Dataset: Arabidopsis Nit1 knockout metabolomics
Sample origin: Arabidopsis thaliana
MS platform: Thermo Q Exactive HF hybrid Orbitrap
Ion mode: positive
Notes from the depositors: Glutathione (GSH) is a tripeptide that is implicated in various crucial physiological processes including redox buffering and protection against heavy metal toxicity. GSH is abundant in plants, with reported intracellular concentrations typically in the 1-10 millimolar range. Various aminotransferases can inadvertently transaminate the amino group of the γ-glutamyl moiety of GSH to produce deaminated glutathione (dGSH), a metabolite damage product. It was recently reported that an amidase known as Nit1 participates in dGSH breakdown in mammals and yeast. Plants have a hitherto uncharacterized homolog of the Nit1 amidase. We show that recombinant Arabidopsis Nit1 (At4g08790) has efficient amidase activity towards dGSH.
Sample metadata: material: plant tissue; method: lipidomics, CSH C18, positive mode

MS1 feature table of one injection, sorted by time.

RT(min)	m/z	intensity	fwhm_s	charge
10.50	706.6508	3.9e6	4	1
10.50	689.6244	6.2e5	3	1
10.50	998.9051	4.7e5	3	-
10.52	299.2737	7.0e5	3	1
10.53	692.6351	5.6e5	4	1
10.53	725.6219	5.1e6	4	1
10.53	685.5905	2.7e6	5	1
10.53	694.6510	1.6e6	4	1
10.53	203.1796	6.1e5	3	-
10.53	279.2322	5.0e5	3	-
10.53	160.0759	4.7e5	3	-
10.55	141.0006	4.5e6	52	-
10.55	214.1021	1.4e6	33	-
10.56	699.6059	6.8e5	4	1
10.57	957.7894	2.9e6	3	1
10.59	698.6828	5.7e5	4	1
10.60	880.7917	3.5e6	4	1
10.60	885.7476	6.6e5	3	1
10.63	131.1625	2.6e6	2	-
10.63	790.7448	1.3e6	5	1
10.63	795.7004	5.2e5	5	-
10.65	1022.8912	3.3e6	4	1
10.65	782.7607	2.9e6	4	1
10.65	413.2667	2.4e6	8	1
10.65	816.7604	2.1e6	4	1
10.65	1027.8465	1.7e6	4	1
10.65	787.7161	1.6e6	3	1
10.65	749.6242	1.4e6	3	1
10.65	409.3834	1.3e6	4	1
10.65	784.5498	1.2e6	5	1
10.65	821.7158	8.2e5	3	1
10.65	392.7785	7.6e5	5	2
10.65	890.0496	6.5e5	3	2
10.65	463.4302	5.0e5	4	1
10.65	317.1153	4.9e5	7	-
10.66	216.9230	6.3e5	9	-
10.66	410.7784	6.1e5	5	2
10.68	847.7314	3.0e6	4	1
10.68	395.3677	6.8e5	6	-
10.71	1073.9998	1.0e6	2	1
10.71	562.5357	9.7e5	4	1
10.71	380.2799	8.8e5	88	-
10.71	173.6594	8.7e5	3	-
10.71	715.5801	8.5e5	5	1
10.71	285.2580	8.1e5	5	-
10.71	299.2737	7.4e5	4	1
10.71	243.2111	6.0e5	4	-
10.71	175.1486	5.9e5	3	-
10.71	161.1326	5.6e5	5	-
10.71	147.1171	5.5e5	2	-
10.71	257.2267	5.1e5	3	-
10.71	327.3049	5.1e5	7	-
10.71	173.6643	5.0e5	3	-
10.71	677.6247	4.8e5	4	-
10.71	721.6615	4.7e5	2	-
10.71	173.9103	4.7e5	3	-
10.72	795.7004	8.5e5	5	1
10.72	135.1170	5.3e5	2	-
10.75	880.7917	4.1e6	3	1
10.75	778.7446	1.1e6	4	1
10.75	747.6816	7.8e5	3	1
10.75	885.7476	6.3e5	3	1
10.75	824.7719	5.0e5	3	1
10.76	992.8442	4.4e6	4	1
10.77	997.7995	1.9e6	4	1
10.77	850.7871	1.6e6	4	1
10.77	747.6089	1.2e6	3	1
10.77	855.7418	5.1e5	3	1
10.78	881.7568	1.4e6	6	1
10.78	856.7917	1.2e6	5	1
10.82	876.8028	4.6e6	6	1
10.82	972.8971	5.7e5	4	1
10.82	923.7478	4.9e5	4	1
10.83	830.7759	1.7e6	4	1
10.85	998.9131	6.6e5	7	-
10.85	949.7635	5.0e5	8	-
10.87	424.7940	1.3e6	5	2
10.88	848.5814	5.4e5	6	1
10.88	999.9163	4.9e5	6	-
10.89	279.1528	9.0e5	7	1
10.89	167.0341	5.6e5	9	-
10.89	975.7782	5.2e5	4	1
10.90	1024.9302	5.7e5	4	-
10.91	131.1625	2.7e6	7	-
10.91	411.7862	7.9e5	5	2
10.93	144.1749	7.4e5	141	-
10.94	978.8648	3.9e6	3	1
10.94	983.8207	9.5e5	3	1
10.94	939.9122	8.0e5	4	1
10.94	890.7637	6.4e5	4	1
10.94	696.6665	6.0e5	3	1
10.94	701.6218	5.1e5	3	1
10.95	868.8283	1.1e6	4	-
10.95	247.1668	6.0e5	142	-
10.97	423.3991	5.5e5	4	-
10.97	630.5984	5.3e5	4	1
10.98	830.7763	1.4e6	3	1
10.98	613.5717	1.4e6	4	1
10.99	913.7786	2.8e6	5	1
10.99	806.5343	7.5e5	5	1
10.99	1060.9444	6.7e5	3	1
10.99	403.7707	5.9e5	5	2
11.01	150.0269	3.6e6	6	-
11.02	870.8035	7.2e5	5	1
11.03	214.1056	6.7e5	16	-
11.05	823.7317	4.5e6	4	1
11.05	844.7919	1.1e6	6	-
11.05	845.7950	9.6e5	6	1
11.05	395.3678	6.6e5	4	1
11.05	327.3049	6.1e5	4	1
11.06	562.5355	8.8e5	4	1
11.06	810.7920	6.5e5	4	1
11.06	815.7476	5.6e5	4	1
11.06	463.4305	5.2e5	4	1
11.09	780.7603	1.1e6	4	1
11.09	909.8273	5.0e6	4	-
11.09	413.2667	2.7e6	18	1
11.09	425.8020	1.8e6	5	2
11.09	913.7787	1.8e6	3	1
11.09	850.5973	7.4e5	5	1
11.09	613.5714	5.9e5	4	-
11.10	141.0006	4.4e6	37	-
11.10	214.1019	1.4e6	20	-
11.13	214.0803	2.1e6	58	-
11.13	279.1454	5.5e5	42	-
11.14	397.3833	2.4e6	4	1
11.14	953.8106	2.1e6	4	1
11.14	1025.8311	2.1e6	8	1
11.14	747.6086	1.9e6	6	1
11.14	562.5356	9.2e5	4	-
11.14	327.3049	7.1e5	3	1
11.14	563.5390	5.7e5	3	-
11.15	681.6346	1.2e6	4	1
11.15	910.7912	1.1e6	7	-
11.15	907.8436	4.8e5	5	-
11.17	878.8182	1.6e6	3	1
11.18	906.8408	2.1e6	5	-
11.18	132.1384	7.0e5	131	-
11.18	1000.8488	1.1e6	3	1
11.18	1000.9285	7.0e5	5	1
11.19	935.8050	4.7e6	7	1
11.19	909.7880	2.0e6	7	-
11.19	809.5530	8.4e5	5	1
11.19	1026.9429	7.1e5	3	1
11.19	951.7791	5.0e5	4	1
11.19	404.7783	1.2e6	5	2
11.19	279.1527	1.0e6	3	1
11.21	808.5499	1.7e6	4	-
11.23	858.8072	1.5e6	4	1
11.23	214.1019	1.4e6	13	-
11.23	984.8877	6.1e5	7	1
11.25	987.8361	7.8e5	4	1
11.25	884.8227	7.0e5	6	1
11.26	982.8809	1.9e6	4	1
11.27	915.7939	3.9e6	4	1
11.27	613.5715	2.0e6	5	1
11.27	630.5978	6.2e5	5	1
11.27	931.7686	4.8e5	2	-
11.27	912.8453	5.2e6	4	1
11.30	722.6821	3.3e6	4	1
11.30	424.7940	6.8e5	5	2
11.31	1006.8960	1.8e6	4	1
11.31	727.6376	1.3e6	5	1
11.31	1011.8512	5.0e5	4	1
11.31	851.7626	7.6e5	4	1
11.31	551.5556	5.8e5	4	1
11.32	413.8017	8.6e5	6	2
11.32	411.7861	5.1e5	7	2
11.33	846.8074	3.6e6	4	1
11.35	214.1020	1.6e6	11	-
11.36	323.1969	4.9e5	11	1
11.37	413.2667	2.5e6	9	1
11.37	858.8074	1.8e6	3	1
11.37	209.0811	1.5e6	6	-
11.37	226.9516	9.0e5	46	-
11.37	324.2172	7.7e5	19	-
11.37	924.8541	6.4e5	6	1
11.37	317.1152	4.9e5	17	-
11.38	903.7941	3.0e6	3	1
11.38	191.0706	1.1e6	6	-
11.38	216.9230	7.6e5	41	-
11.39	214.1056	6.2e5	25	-
11.40	279.1414	5.2e5	138	-
11.41	915.7941	2.6e6	3	1
11.41	613.5718	1.1e6	4	1
11.42	784.5498	1.9e6	6	1
11.43	163.1330	1.8e6	80	-
11.43	392.7784	1.6e6	6	2
11.43	851.7630	4.8e5	4	1
11.44	141.0006	4.6e6	49	-
11.46	846.8077	1.8e6	4	1
11.46	545.5091	1.7e6	5	1
11.46	950.8722	9.7e5	4	1
11.46	872.8228	4.9e5	6	1
11.48	477.4466	5.7e5	3	1
11.48	341.3208	5.0e5	3	1
11.48	698.6610	2.3e6	4	1
11.48	997.8148	1.1e6	5	1
11.48	1003.8967	1.0e6	5	1
11.48	244.2169	1.0e6	3	2
